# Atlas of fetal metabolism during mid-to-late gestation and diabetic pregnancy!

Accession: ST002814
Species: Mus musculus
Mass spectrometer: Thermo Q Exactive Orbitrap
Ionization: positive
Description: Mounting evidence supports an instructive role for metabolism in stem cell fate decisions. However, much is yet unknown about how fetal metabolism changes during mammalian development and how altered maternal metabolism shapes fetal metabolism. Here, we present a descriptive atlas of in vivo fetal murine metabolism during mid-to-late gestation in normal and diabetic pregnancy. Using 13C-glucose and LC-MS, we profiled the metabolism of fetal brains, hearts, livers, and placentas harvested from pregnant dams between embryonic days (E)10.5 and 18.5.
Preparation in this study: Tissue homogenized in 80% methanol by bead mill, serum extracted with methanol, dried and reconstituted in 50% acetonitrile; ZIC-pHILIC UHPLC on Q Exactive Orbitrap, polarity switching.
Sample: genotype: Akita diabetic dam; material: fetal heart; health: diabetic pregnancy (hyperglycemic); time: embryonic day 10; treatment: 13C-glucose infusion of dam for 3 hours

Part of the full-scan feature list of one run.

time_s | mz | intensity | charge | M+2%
1020 | 157.980 | 5.3e3 | - | -
1023 | 234.870 | 3.9e4 | - | -
1023 | 194.877 | 3.3e4 | - | -
1023 | 300.841 | 2.4e4 | - | -
1023 | 152.920 | 2.1e4 | - | -
1023 | 258.884 | 2.0e4 | - | -
1023 | 406.803 | 1.0e4 | - | -
1023 | 316.868 | 7.7e3 | - | -
1023 | 244.925 | 7.3e3 | - | -
1023 | 235.903 | 5.1e3 | - | -
1023 | 260.882 | 5.1e3 | - | -
1023 | 218.103 | 5.0e3 | - | -
1027 | 156.946 | 2.9e4 | - | -
1027 | 137.980 | 2.4e4 | - | -
1027 | 136.946 | 2.3e4 | - | -
1027 | 153.958 | 2.0e4 | - | -
1027 | 142.027 | 1.5e4 | - | -
1027 | 196.878 | 1.3e4 | - | -
1027 | 234.923 | 1.3e4 | - | -
1027 | 200.935 | 9.6e3 | - | -
1027 | 211.957 | 9.6e3 | - | -
1027 | 394.846 | 9.5e3 | - | -
1027 | 266.907 | 8.9e3 | - | -
1027 | 390.828 | 8.1e3 | - | -
1027 | 235.957 | 7.7e3 | - | -
1027 | 278.912 | 6.4e3 | - | -
1027 | 196.938 | 6.3e3 | - | -
1027 | 322.902 | 5.5e3 | - | -
1027 | 454.813 | 5.3e3 | - | -
1027 | 312.025 | 5.2e3 | - | -
1027 | 182.949 | 5.0e3 | - | -
1027 | 139.978 | 4.5e3 | - | -
1030 | 178.903 | 4.0e4 | - | -
1030 | 209.069 | 4.0e4 | - | -
1030 | 202.918 | 3.7e4 | 1 | 24
1030 | 219.930 | 1.9e4 | - | -
1030 | 112.932 | 9.3e3 | - | -
1030 | 152.924 | 7.2e3 | - | -
1030 | 212.941 | 6.3e3 | - | -
1030 | 356.015 | 5.7e3 | - | -
1030 | 300.894 | 5.2e3 | - | -
1030 | 192.965 | 5.0e3 | - | -
1030 | 218.043 | 4.5e3 | - | -
1030 | 244.908 | 4.0e3 | - | -
1034 | 218.896 | 5.2e4 | - | -
1034 | 284.867 | 2.4e4 | - | -
1034 | 242.910 | 2.1e4 | - | -
1034 | 180.904 | 1.4e4 | - | -
1034 | 158.922 | 1.4e4 | - | -
1034 | 289.934 | 1.3e4 | - | -
1034 | 312.900 | 1.1e4 | - | -
1034 | 356.889 | 1.0e4 | - | -
1034 | 290.918 | 8.0e3 | - | -
1034 | 434.868 | 7.3e3 | - | -
1034 | 374.854 | 5.1e3 | - | -
1034 | 138.944 | 4.7e3 | - | -
1038 | 378.873 | 1.1e4 | - | -
1038 | 390.877 | 7.5e3 | - | -
1038 | 84.081 | 5.9e3 | - | -
1038 | 284.920 | 5.8e3 | - | -
1038 | 212.112 | 5.7e3 | - | -
1038 | 276.886 | 5.7e3 | - | -
1038 | 367.911 | 5.1e3 | - | -
1038 | 118.101 | 4.6e3 | - | -
1038 | 195.065 | 4.5e3 | - | -
1038 | 169.086 | 4.4e3 | - | -
1041 | 296.918 | 1.1e4 | - | -
1041 | 186.912 | 5.7e3 | - | -
1041 | 133.097 | 4.9e3 | - | -
1041 | 380.900 | 4.0e3 | - | -
1041 | 153.127 | 3.8e3 | - | -
1045 | 234.918 | 2.1e4 | - | -
1045 | 438.840 | 1.0e4 | - | -
1045 | 180.964 | 8.6e3 | - | -
1045 | 362.023 | 4.9e3 | - | -
1045 | 216.160 | 4.7e3 | - | -
1048 | 226.936 | 2.5e4 | - | -
1048 | 206.944 | 1.2e4 | - | -
1048 | 274.936 | 8.1e3 | - | -
1048 | 318.901 | 5.8e3 | - | -
1048 | 524.857 | 4.2e3 | - | -
1052 | 128.954 | 1.6e5 | - | -
1052 | 142.948 | 3.4e4 | - | -
1052 | 228.951 | 1.3e4 | - | -
1052 | 184.961 | 1.0e4 | - | -
1052 | 106.972 | 8.0e3 | - | -
1052 | 121.973 | 6.2e3 | - | -
1052 | 280.911 | 5.9e3 | - | -
1052 | 215.076 | 5.4e3 | - | -
1052 | 328.910 | 5.0e3 | - | -
1052 | 175.119 | 4.7e3 | - | -
1052 | 242.158 | 3.8e3 | - | -
1056 | 268.893 | 2.7e4 | - | -
1056 | 362.898 | 1.3e4 | - | -
1056 | 340.041 | 6.6e3 | - | -
1056 | 484.895 | 5.3e3 | - | -
1056 | 244.933 | 4.8e3 | - | -
1056 | 358.918 | 4.2e3 | - | -
1059 | 202.922 | 8.1e4 | - | -
1059 | 186.944 | 5.8e4 | 1 | 15
1059 | 212.058 | 1.8e4 | - | -
1059 | 406.887 | 1.1e4 | - | -
1059 | 250.933 | 8.5e3 | - | -
1059 | 240.919 | 5.9e3 | - | -
1059 | 440.837 | 4.1e3 | - | -
1059 | 257.933 | 4.0e3 | - | -
1059 | 354.035 | 4.0e3 | - | -
1059 | 149.060 | 3.7e3 | - | -
1063 | 422.864 | 1.1e4 | - | -
1063 | 292.908 | 9.8e3 | - | -
1063 | 220.925 | 6.9e3 | - | -
1063 | 122.970 | 6.5e3 | - | -
1063 | 298.922 | 4.9e3 | - | -
1063 | 266.915 | 3.9e3 | - | -
1063 | 147.113 | 3.9e3 | - | -
1067 | 297.702 | 4.8e3 | - | -
1067 | 264.934 | 4.7e3 | - | -
1067 | 150.027 | 3.9e3 | - | -
1067 | 178.956 | 3.7e3 | - | -
1074 | 162.929 | 6.5e4 | - | -
1074 | 140.972 | 3.9e4 | - | -
1074 | 180.087 | 5.0e3 | - | -
1074 | 143.030 | 3.8e3 | - | -
1078 | 120.973 | 5.0e4 | - | -
1078 | 212.062 | 2.9e4 | - | -
1078 | 340.916 | 2.3e4 | - | -
1078 | 164.930 | 2.1e4 | - | -
1078 | 262.938 | 9.8e3 | - | -
1078 | 118.073 | 4.3e3 | - | -
1078 | 395.998 | 4.1e3 | - | -
1078 | 244.118 | 4.0e3 | - | -
1081 | 212.016 | 1.3e4 | - | -
1081 | 299.258 | 3.4e3 | - | -
1085 | 212.176 | 2.6e4 | - | -
1085 | 223.954 | 7.5e3 | - | -
1085 | 536.864 | 4.6e3 | - | -
1088 | 113.071 | 4.6e3 | - | -
1092 | 260.912 | 8.8e3 | - | -
1092 | 375.903 | 4.9e3 | - | -
1092 | 238.899 | 3.9e3 | - | -
1096 | 203.956 | 4.6e4 | - | -
1096 | 296.926 | 3.1e4 | - | -
1096 | 240.048 | 1.7e4 | - | -
1096 | 306.928 | 8.5e3 | - | -
1096 | 278.928 | 6.2e3 | - | -
1096 | 126.078 | 5.4e3 | - | -
1096 | 140.959 | 4.6e3 | - | -
1096 | 161.999 | 4.5e3 | - | -
1096 | 294.056 | 4.3e3 | - | -
1096 | 198.017 | 4.1e3 | - | -
1099 | 212.053 | 9.3e3 | - | -
1099 | 212.135 | 5.7e3 | - | -
1103 | 300.923 | 1.6e4 | - | -
1103 | 384.905 | 8.3e3 | - | -
1103 | 126.053 | 6.6e3 | - | -
1103 | 201.124 | 5.3e3 | - | -
1103 | 99.056 | 4.6e3 | - | -
1103 | 204.160 | 4.6e3 | - | -
1103 | 355.946 | 3.7e3 | - | -
1106 | 212.130 | 3.0e4 | - | -
1106 | 212.116 | 6.7e3 | - | -
1106 | 113.108 | 4.1e3 | - | -
1106 | 79.030 | 3.8e3 | - | -
1110 | 212.139 | 8.8e3 | - | -
1114 | 271.090 | 4.1e3 | - | -
1117 | 212.074 | 8.2e3 | - | -
1117 | 144.043 | 6.7e3 | - | -
1117 | 239.932 | 6.4e3 | - | -
1117 | 343.895 | 5.0e3 | - | -
1117 | 188.092 | 4.4e3 | - | -
1121 | 219.983 | 4.3e4 | - | -
1121 | 180.044 | 3.3e4 | - | -
1121 | 165.068 | 1.3e4 | - | -
1121 | 217.950 | 1.2e4 | - | -
1121 | 352.920 | 4.9e3 | - | -
1121 | 187.144 | 4.2e3 | - | -
1124 | 212.014 | 2.5e4 | - | -
1124 | 415.916 | 5.0e3 | - | -
1124 | 295.009 | 4.5e3 | - | -
1124 | 440.875 | 4.0e3 | - | -
1124 | 434.868 | 4.0e3 | - | -
1124 | 223.050 | 3.6e3 | - | -
1124 | 127.076 | 3.5e3 | - | -
1131 | 218.949 | 2.7e4 | - | -
1131 | 212.179 | 2.6e4 | - | -
1131 | 223.980 | 7.4e3 | - | -
1131 | 538.840 | 6.3e3 | - | -
1131 | 413.884 | 4.4e3 | - | -
1135 | 212.137 | 9.2e3 | - | -
1135 | 202.069 | 8.0e3 | - | -
1135 | 394.968 | 5.0e3 | - | -
1135 | 405.199 | 4.6e3 | - | -
1135 | 375.903 | 4.5e3 | - | -
1135 | 199.076 | 3.8e3 | - | -
1135 | 524.857 | 3.7e3 | - | -
1135 | 262.238 | 3.6e3 | - | -
1139 | 297.960 | 3.4e4 | - | -
1139 | 165.071 | 5.6e3 | - | -
1142 | 162.071 | 2.5e4 | - | -
1142 | 418.893 | 2.5e4 | - | -
1142 | 198.962 | 8.4e3 | - | -
1142 | 303.903 | 6.6e3 | - | -
1142 | 379.899 | 5.3e3 | - | -
1142 | 199.014 | 4.9e3 | - | -
1142 | 216.067 | 4.5e3 | - | -
1142 | 358.888 | 4.0e3 | - | -
1142 | 224.941 | 4.0e3 | - | -
1145 | 299.956 | 5.2e3 | - | -
1145 | 355.946 | 4.3e3 | - | -
1149 | 222.946 | 1.0e4 | - | -
1149 | 400.882 | 6.0e3 | - | -
1149 | 456.839 | 3.5e3 | - | -
1149 | 156.138 | 3.4e3 | - | -
1153 | 262.144 | 4.5e3 | - | -
1156 | 216.160 | 5.0e3 | - | -
1160 | 359.922 | 9.7e3 | - | -
1160 | 271.143 | 8.2e3 | - | -
1160 | 275.978 | 7.3e3 | - | -
1160 | 119.086 | 4.7e3 | - | -
1160 | 267.976 | 3.8e3 | - | -
1160 | 328.910 | 3.8e3 | - | -
1163 | 143.040 | 1.5e5 | - | -
1163 | 405.199 | 4.1e3 | - | -
1163 | 536.864 | 4.0e3 | - | -
1167 | 331.944 | 4.4e3 | - | -
1167 | 118.073 | 3.9e3 | - | -
1170 | 89.072 | 5.1e3 | - | -
1170 | 284.920 | 3.3e3 | - | -
1170 | 160.055 | 3.3e3 | - | -
1174 | 212.061 | 3.2e4 | - | -
1174 | 274.944 | 2.6e4 | - | -
1174 | 203.007 | 9.7e3 | - | -
1174 | 298.959 | 4.4e3 | - | -
1174 | 169.086 | 3.9e3 | - | -
1174 | 100.040 | 3.7e3 | - | -
1174 | 216.123 | 3.7e3 | - | -
1178 | 198.001 | 4.7e4 | - | -
1178 | 214.939 | 6.7e3 | - | -
1178 | 458.886 | 5.1e3 | - | -
1178 | 79.014 | 4.0e3 | - | -
1178 | 206.139 | 3.8e3 | - | -
1181 | 274.959 | 9.2e3 | - | -
1181 | 201.973 | 5.4e3 | - | -
1181 | 338.894 | 4.4e3 | - | -
1185 | 161.050 | 5.6e3 | - | -
1185 | 421.322 | 4.3e3 | - | -
1185 | 187.144 | 3.8e3 | - | -
1188 | 161.092 | 3.8e3 | - | -
1192 | 188.176 | 1.1e4 | - | -
1192 | 195.974 | 1.1e4 | - | -
1192 | 212.074 | 6.4e3 | - | -
1192 | 212.118 | 6.0e3 | - | -
1192 | 258.928 | 5.9e3 | - | -
1192 | 79.030 | 4.1e3 | - | -
1192 | 149.060 | 3.9e3 | - | -
1192 | 220.178 | 3.8e3 | - | -
1192 | 150.027 | 3.8e3 | - | -
1192 | 456.839 | 3.7e3 | - | -
1195 | 212.057 | 1.1e4 | - | -
1195 | 212.071 | 6.9e3 | - | -
1195 | 116.107 | 4.9e3 | - | -
1199 | 274.906 | 4.6e3 | - | -
1199 | 99.056 | 3.9e3 | - | -
1199 | 84.045 | 3.7e3 | - | -
1199 | 252.978 | 3.5e3 | - | -
1206 | 200.951 | 5.0e3 | - | -
1206 | 536.863 | 3.8e3 | - | -
1210 | 212.179 | 2.6e4 | - | -
1210 | 256.984 | 9.0e3 | - | -
1210 | 140.959 | 3.4e3 | - | -
1213 | 239.014 | 8.5e3 | - | -
1213 | 437.925 | 7.4e3 | - | -
1213 | 212.115 | 7.0e3 | - | -
1213 | 242.158 | 5.2e3 | - | -
1213 | 294.056 | 4.9e3 | - | -
1213 | 174.160 | 4.5e3 | - | -
1216 | 221.017 | 9.3e3 | - | -
1216 | 169.086 | 4.3e3 | - | -
1216 | 462.883 | 4.2e3 | - | -
1216 | 128.071 | 4.0e3 | - | -
1216 | 255.232 | 3.4e3 | - | -
1220 | 316.991 | 9.2e3 | - | -
1220 | 360.902 | 6.1e3 | - | -
1220 | 127.076 | 4.2e3 | - | -
1220 | 224.128 | 3.7e3 | - | -
1220 | 161.999 | 3.4e3 | - | -
1223 | 180.003 | 1.1e4 | - | -
1223 | 275.957 | 5.7e3 | - | -
1223 | 178.956 | 4.4e3 | - | -
1223 | 413.884 | 4.2e3 | - | -
1227 | 347.981 | 5.7e3 | - | -
1230 | 212.078 | 6.4e3 | - | -
1230 | 113.060 | 6.3e3 | - | -
1230 | 178.099 | 3.8e3 | - | -
1230 | 281.921 | 3.5e3 | - | -
1234 | 101.060 | 4.4e3 | - | -
1234 | 334.873 | 4.0e3 | - | -
1237 | 212.011 | 1.7e4 | - | -
1237 | 453.902 | 1.3e4 | - | -
1237 | 359.947 | 3.4e3 | - | -
1241 | 321.913 | 7.7e3 | - | -
1241 | 150.027 | 3.6e3 | - | -
1244 | 273.960 | 7.3e4 | - | -
1244 | 120.024 | 2.0e4 | - | -
1244 | 294.025 | 1.8e4 | - | -
1244 | 212.112 | 6.5e3 | - | -
1244 | 445.055 | 4.6e3 | - | -
1244 | 221.980 | 3.6e3 | - | -
1247 | 164.067 | 1.1e5 | - | -
1247 | 251.978 | 2.8e4 | - | -
1247 | 166.065 | 1.6e4 | - | -
1247 | 437.898 | 8.0e3 | - | -
1247 | 148.097 | 5.9e3 | - | -
1247 | 328.979 | 5.2e3 | - | -
1247 | 177.086 | 4.6e3 | - | -
1247 | 253.967 | 3.4e3 | - | -
1251 | 274.994 | 3.2e4 | - | -
1251 | 212.063 | 3.1e4 | - | -
1251 | 187.108 | 3.7e3 | - | -
1255 | 280.911 | 4.5e3 | - | -
1255 | 128.071 | 4.4e3 | - | -
1255 | 183.102 | 4.4e3 | - | -
1255 | 244.933 | 3.4e3 | - | -
1258 | 142.006 | 2.5e4 | - | -
1258 | 462.146 | 5.7e3 | - | -
1258 | 343.895 | 4.8e3 | - | -
1258 | 331.944 | 4.2e3 | - | -
1258 | 340.041 | 3.7e3 | - | -
1268 | 212.103 | 2.0e4 | - | -
1268 | 150.076 | 7.3e3 | - | -
1268 | 158.049 | 4.1e3 | - | -
1272 | 212.053 | 9.7e3 | - | -
1272 | 160.055 | 4.1e3 | - | -
1272 | 198.112 | 3.3e3 | - | -
1275 | 304.987 | 7.2e3 | - | -
1275 | 143.070 | 4.4e3 | - | -
1275 | 191.111 | 4.1e3 | - | -
1279 | 145.019 | 2.0e4 | - | -
1279 | 124.041 | 9.9e3 | - | -
1279 | 281.970 | 7.0e3 | - | -
1279 | 96.024 | 5.0e3 | - | -
1282 | 100.025 | 8.6e3 | - | -
1282 | 180.087 | 5.5e3 | - | -
1282 | 198.017 | 4.8e3 | - | -
1282 | 161.037 | 4.8e3 | - | -
1282 | 421.322 | 4.4e3 | - | -
1282 | 169.086 | 4.1e3 | - | -
1282 | 224.941 | 3.9e3 | - | -
1286 | 163.029 | 1.8e4 | - | -
1286 | 277.957 | 1.6e4 | - | -
1286 | 218.984 | 1.1e4 | - | -
1286 | 297.948 | 8.1e3 | - | -
1289 | 341.938 | 9.5e3 | - | -
1289 | 335.907 | 8.0e3 | - | -
1289 | 312.900 | 4.2e3 | - | -
1289 | 100.040 | 3.9e3 | - | -
1293 | 257.967 | 9.4e3 | - | -
1293 | 102.013 | 7.0e3 | - | -
1293 | 118.050 | 4.3e3 | - | -
1293 | 215.158 | 3.5e3 | - | -
1296 | 212.139 | 9.0e3 | - | -
1299 | 245.020 | 8.6e3 | - | -
1299 | 282.925 | 8.6e3 | - | -
1299 | 284.988 | 8.0e3 | - | -
1299 | 129.091 | 4.8e3 | - | -
1299 | 128.071 | 4.0e3 | - | -
1299 | 175.990 | 3.4e3 | - | -
1303 | 197.017 | 9.6e4 | - | -
1303 | 199.996 | 2.4e4 | - | -
1303 | 375.925 | 1.1e4 | - | -
1303 | 403.938 | 1.1e4 | - | -
1303 | 174.947 | 6.3e3 | - | -
1303 | 191.028 | 5.9e3 | - | -
1303 | 275.941 | 5.8e3 | - | -
1303 | 127.076 | 3.8e3 | - | -
1303 | 338.894 | 3.7e3 | - | -
1306 | 195.983 | 4.6e4 | - | -
1306 | 178.969 | 1.7e4 | - | -
1306 | 138.071 | 9.1e3 | - | -
1306 | 162.076 | 7.4e3 | - | -
1306 | 182.029 | 7.2e3 | - | -
1306 | 277.970 | 4.7e3 | - | -
1306 | 415.916 | 4.6e3 | - | -
1306 | 206.139 | 3.6e3 | - | -
1306 | 232.118 | 3.4e3 | - | -
1310 | 212.179 | 2.4e4 | - | -
1310 | 325.960 | 1.0e4 | - | -
1313 | 212.060 | 3.5e4 | - | -
1313 | 216.048 | 2.8e4 | - | -
1313 | 212.012 | 2.7e4 | - | -
1313 | 212.075 | 8.8e3 | - | -
1313 | 79.014 | 4.8e3 | - | -
1317 | 269.004 | 2.0e4 | - | -
1317 | 337.940 | 9.3e3 | - | -
1317 | 118.006 | 8.2e3 | - | -
1317 | 130.050 | 7.0e3 | - | -
1317 | 162.045 | 6.8e3 | - | -
1317 | 212.074 | 6.8e3 | - | -
1317 | 188.092 | 5.1e3 | - | -
1317 | 101.060 | 4.3e3 | - | -
